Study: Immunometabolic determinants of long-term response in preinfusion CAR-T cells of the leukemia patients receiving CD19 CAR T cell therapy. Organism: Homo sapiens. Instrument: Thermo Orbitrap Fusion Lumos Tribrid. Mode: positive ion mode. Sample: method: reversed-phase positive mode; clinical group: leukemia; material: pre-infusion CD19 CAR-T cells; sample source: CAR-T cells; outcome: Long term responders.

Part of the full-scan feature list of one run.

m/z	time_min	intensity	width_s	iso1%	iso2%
942.7807	10.83	1.9e5	11	-	-
924.2696	10.84	8.7e5	9	-	-
694.3997	10.84	6.1e5	3	47	-
638.3371	10.84	5.6e5	3	51	-
679.3637	10.84	3.2e5	2	-	-
366.3731	10.84	2.9e5	6	-	-
643.2925	10.84	2.3e5	2	-	-
355.0701	10.85	1.2e6	5	28	19
371.1013	10.85	1.1e6	5	30	16
445.1202	10.85	5.5e5	5	35	27
429.0888	10.85	3.5e5	6	35	-
223.0637	10.85	3.2e5	5	-	-
248.0590	10.85	3.0e5	6	-	-
664.3527	10.85	2.4e5	3	-	-
565.2479	10.85	2.0e5	2	-	-
299.0619	10.85	1.9e5	7	-	-
111.0915	10.87	1.3e6	3	-	-
950.6350	10.89	3.6e5	4	79	-
202.0879	10.89	2.1e5	13	-	-
955.5902	10.90	2.3e5	3	-	-
747.5931	10.92	1.9e5	4	56	-
140.0817	10.93	1.4e6	3	-	-
138.1024	10.93	9.0e5	4	-	-
395.2770	10.93	2.1e5	5	-	-
359.3158	10.93	2.1e5	3	-	-
341.3051	10.94	6.8e5	3	-	-
685.4358	10.95	9.6e5	5	44	-
178.2841	10.95	8.7e5	3	-	-
976.8231	10.95	2.0e5	7	-	-
1154.0279	10.95	1.6e5	6	-	-
721.5075	10.96	1.5e6	6	54	10
888.7702	10.96	1.3e6	10	-	-
885.7515	10.96	1.3e6	9	-	-
607.3915	10.96	1.2e6	8	39	-
531.4080	10.96	9.2e5	6	34	-
553.3901	10.96	5.7e5	4	43	-
898.7515	10.96	1.6e5	18	-	-
551.3287	10.97	3.4e5	5	30	-
896.7392	10.97	1.6e5	8	-	-
706.4962	10.98	1.1e6	9	52	-
130.1589	10.98	9.1e5	8	-	-
1210.8120	10.98	2.4e5	4	86	-
111.0915	10.98	1.6e6	3	-	-
793.5280	10.99	5.3e5	6	46	21
747.5227	10.99	2.9e5	4	41	-
720.5120	10.99	2.0e5	5	-	-
709.5143	10.99	1.9e5	10	-	-
284.2948	11.00	4.7e5	4	19	-
137.0821	11.04	1.1e6	12	-	-
139.0740	11.04	4.1e5	6	-	-
112.0504	11.04	3.2e5	7	-	-
193.1084	11.04	3.2e5	3	-	-
125.0840	11.04	2.8e5	6	-	-
183.0877	11.05	4.2e5	7	-	-
244.2456	11.05	4.1e5	5	-	-
352.3395	11.05	3.1e5	4	-	-
270.2517	11.05	2.0e5	3	-	-
353.3425	11.05	1.9e5	5	-	-
125.0945	11.05	1.6e5	4	-	-
486.4524	11.06	3.0e5	3	-	-
1074.3035	11.06	2.7e5	3	80	52
484.4367	11.06	2.1e5	4	-	-
217.1196	11.07	1.6e6	2	-	-
850.2509	11.07	6.0e5	14	-	-
178.2826	11.07	5.4e5	3	-	-
852.2491	11.07	4.1e5	3	-	-
880.7450	11.07	2.9e5	9	-	-
1019.8455	11.07	2.4e5	7	47	-
917.7737	11.07	2.1e5	5	-	-
1102.9424	11.07	2.1e5	8	-	-
119.0603	11.07	2.1e5	4	-	-
186.0775	11.07	2.0e5	4	-	-
933.7998	11.07	1.9e5	9	-	-
1154.0278	11.07	1.8e5	5	-	-
1015.8930	11.07	1.7e5	10	-	-
253.1194	11.07	1.7e5	16	-	-
853.7249	11.07	1.7e5	8	-	-
1149.3233	11.07	1.7e5	12	-	-
1146.3255	11.07	1.7e5	11	-	-
882.7614	11.07	1.6e5	22	61	-
746.5690	11.07	1.6e5	13	-	-
220.1556	11.07	1.6e5	5	-	-
757.5562	11.07	1.6e5	5	-	-
924.8367	11.07	1.6e5	19	-	-
943.7569	11.11	3.6e5	6	-	-
336.3263	11.12	7.6e5	3	25	-
915.7616	11.12	6.7e5	9	-	-
934.6399	11.12	6.3e5	3	73	-
879.7411	11.12	4.5e5	5	-	-
897.7493	11.12	3.7e5	13	-	-
913.7458	11.12	3.5e5	6	63	-
923.8370	11.12	3.4e5	3	-	-
881.7549	11.12	3.2e5	6	-	-
942.7803	11.12	1.9e5	6	-	-
922.8260	11.12	1.9e5	7	-	-
319.2997	11.12	1.7e5	3	-	-
855.7403	11.12	1.8e5	14	-	-
178.2840	11.17	7.8e5	3	-	-
886.7549	11.17	7.6e5	23	-	-
413.2664	11.17	5.1e5	3	-	-
121.0284	11.17	3.0e5	3	-	-
975.8194	11.17	2.9e5	5	-	-
175.0978	11.18	1.2e6	3	8	-
134.0712	11.18	9.7e5	3	-	-
200.0931	11.18	8.7e5	2	-	-
120.0556	11.18	6.9e5	3	-	-
152.0819	11.18	6.1e5	2	-	-
135.0790	11.18	5.3e5	2	-	-
173.0821	11.18	4.9e5	2	-	-
214.1087	11.18	4.5e5	3	-	-
108.0555	11.18	4.1e5	2	-	-
147.0666	11.18	4.0e5	3	-	-
159.0665	11.18	3.7e5	2	-	-
177.0771	11.18	3.7e5	2	-	-
187.0979	11.18	3.4e5	3	-	-
160.0743	11.18	3.3e5	4	-	-
162.0899	11.18	2.6e5	3	-	-
124.0921	11.18	2.5e5	9	-	-
279.1591	11.18	2.5e5	4	-	-
255.1353	11.18	2.1e5	50	-	-
132.0555	11.18	2.0e5	3	-	-
162.0854	11.18	2.0e5	2	-	-
182.9852	11.18	1.8e5	12	-	-
199.0976	11.18	1.6e5	19	-	-
174.0900	11.18	1.6e5	38	-	-
124.0909	11.19	1.9e5	6	-	-
136.0617	11.21	1.6e6	13	-	-
144.9822	11.21	6.9e5	57	-	-
998.2879	11.21	6.5e5	9	94	79
684.2030	11.21	6.1e5	8	-	-
686.2017	11.21	2.9e5	11	50	-
473.3179	11.21	2.4e5	2	-	-
202.0886	11.21	1.9e5	4	-	-
854.2478	11.21	1.8e5	37	-	-
591.4986	11.21	1.7e5	22	-	-
174.0772	11.22	3.2e5	3	-	-
201.1135	11.22	2.4e5	6	-	-
133.0759	11.22	2.3e5	8	-	-
142.0611	11.22	1.8e5	9	-	-
162.0774	11.22	1.7e5	6	-	-
190.1088	11.23	1.6e6	3	10	-
170.0923	11.23	1.5e6	2	-	-
177.1135	11.23	1.3e6	3	-	-
128.0818	11.23	1.3e6	2	-	-
204.1242	11.23	1.1e6	3	11	-
128.1182	11.23	1.1e6	3	-	-
156.0767	11.23	9.5e5	2	-	-
139.0977	11.23	9.0e5	2	-	-
167.1290	11.23	8.3e5	3	-	-
154.0975	11.23	7.9e5	3	-	-
231.1354	11.23	7.9e5	2	-	-
195.0876	11.23	7.8e5	2	-	-
203.1038	11.23	7.6e5	2	-	-
188.0932	11.23	7.5e5	3	-	-
164.0930	11.23	7.1e5	2	-	-
125.1072	11.23	6.8e5	3	-	-
164.1181	11.23	6.8e5	3	-	-
140.1182	11.23	6.6e5	3	-	-
179.1292	11.23	6.2e5	3	-	-
242.1150	11.23	6.1e5	3	-	-
206.1399	11.23	6.1e5	3	-	-
189.1135	11.23	5.9e5	3	-	-
152.1182	11.23	5.8e5	3	-	-
123.0665	11.23	5.6e5	3	-	-
125.0820	11.23	5.2e5	42	-	-
229.1198	11.23	5.2e5	3	-	-
219.1353	11.23	5.1e5	2	-	-
216.1243	11.23	5.1e5	3	-	-
131.0814	11.23	5.1e5	3	-	-
191.1291	11.23	5.0e5	6	-	-
193.1084	11.23	5.0e5	3	-	-
243.1354	11.23	4.9e5	7	-	-
208.1192	11.23	4.9e5	2	-	-
162.1025	11.23	4.9e5	3	-	-
114.1025	11.23	4.9e5	3	-	-
194.1400	11.23	4.5e5	3	-	-
194.1037	11.23	4.4e5	2	-	-
256.1306	11.23	4.4e5	3	-	-
184.1082	11.23	4.1e5	3	-	-
215.1039	11.23	4.0e5	3	-	-
218.1399	11.23	4.0e5	3	-	-
258.1462	11.23	3.8e5	2	-	-
155.0927	11.23	3.7e5	5	-	-
169.0971	11.23	3.6e5	2	-	-
220.1193	11.23	3.6e5	3	-	-
245.1510	11.23	3.5e5	3	-	-
166.1087	11.23	3.5e5	2	-	-
168.1131	11.23	3.4e5	3	-	-
155.1291	11.23	3.4e5	7	-	-
123.0917	11.23	3.3e5	15	-	-
144.0768	11.23	3.3e5	2	-	-
270.1461	11.23	3.2e5	3	-	-
205.1196	11.23	3.1e5	3	-	-
244.1307	11.23	3.1e5	2	-	-
233.1512	11.23	3.0e5	5	-	-
197.1033	11.23	3.0e5	4	-	-
193.1448	11.23	3.0e5	2	-	-
168.0767	11.23	2.9e5	4	-	-
211.1189	11.23	2.9e5	3	-	-
183.1241	11.23	2.8e5	3	-	-
